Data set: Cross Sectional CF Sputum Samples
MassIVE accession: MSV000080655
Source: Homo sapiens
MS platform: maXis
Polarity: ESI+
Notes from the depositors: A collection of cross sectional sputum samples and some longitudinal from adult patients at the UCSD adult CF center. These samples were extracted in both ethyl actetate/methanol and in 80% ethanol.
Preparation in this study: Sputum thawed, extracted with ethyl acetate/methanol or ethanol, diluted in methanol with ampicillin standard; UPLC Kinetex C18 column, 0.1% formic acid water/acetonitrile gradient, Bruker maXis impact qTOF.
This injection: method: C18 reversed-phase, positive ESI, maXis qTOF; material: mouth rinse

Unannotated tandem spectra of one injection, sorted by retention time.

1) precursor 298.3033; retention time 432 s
peaks = [(102.076,1539),(116.093,849),(131.114,892),(185.882,878),(206.006,777),(212.158,792),(213.104,748),(228.224,906),(257.146,777),(298.302,10000)]

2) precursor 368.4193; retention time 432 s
peaks = [(144.127,1633),(162.980,1011),(172.159,1042),(184.878,995),(189.099,855),(228.254,1120),(256.249,1929),(275.226,886),(317.315,886),(368.418,10000)]

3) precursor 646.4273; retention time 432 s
peaks = [(177.081,3521),(241.097,4834),(280.148,2084),(320.141,3103),(472.264,2000),(534.307,2333),(584.388,2396),(586.409,1937),(644.412,6665),(646.423,10000)]

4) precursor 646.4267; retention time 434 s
peaks = [(223.089,2734),(257.127,2380),(280.146,3696),(320.144,1732),(474.294,2129),(584.387,1711),(586.406,1628),(589.363,1566),(644.411,6660),(646.424,10000)]

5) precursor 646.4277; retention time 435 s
peaks = [(223.087,4128),(234.139,3694),(280.147,3843),(414.257,1637),(586.411,4385),(587.404,2147),(643.290,8979),(644.297,7852),(644.411,4324),(646.426,10000)]

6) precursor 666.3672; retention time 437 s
peaks = [(223.041,2316),(271.196,1910),(335.168,2244),(453.127,1953),(509.186,4963),(510.185,1722),(510.192,1678),(565.248,2720),(621.307,10000),(622.314,3125)]

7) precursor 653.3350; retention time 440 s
peaks = [(189.019,4634),(241.050,3687),(245.084,6094),(292.146,3164),(323.171,3132),(353.182,6323),(391.101,5288),(447.166,10000),(448.168,3196),(653.336,6494)]

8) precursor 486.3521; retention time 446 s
peaks = [(99.095,1180),(167.057,1332),(184.880,1195),(262.095,2421),(305.121,3208),(361.189,3328),(374.221,5674),(375.232,2556),(417.247,1301),(486.353,10000)]

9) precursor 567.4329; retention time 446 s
peaks = [(202.112,3525),(220.126,4031),(230.111,2910),(248.120,10000),(249.124,1968),(266.131,8579),(267.133,1598),(282.275,1763),(283.275,1694),(310.304,2035)]

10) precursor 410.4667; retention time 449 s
peaks = [(85.082,964),(90.961,1343),(106.003,895),(176.051,981),(214.243,1119),(242.271,1825),(255.107,912),(284.806,1119),(309.327,895),(410.465,10000)]

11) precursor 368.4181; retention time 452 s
peaks = [(77.018,1302),(90.966,996),(99.026,1073),(113.077,1207),(127.024,977),(241.139,1552),(295.227,1265),(334.337,1035),(352.354,1571),(368.419,10000)]

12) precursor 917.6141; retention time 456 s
peaks = [(415.171,4033),(416.176,2908),(471.233,6987),(527.302,10000),(528.302,4141),(563.231,2971),(581.241,5562),(637.299,4373),(675.347,3440),(693.365,3291)]
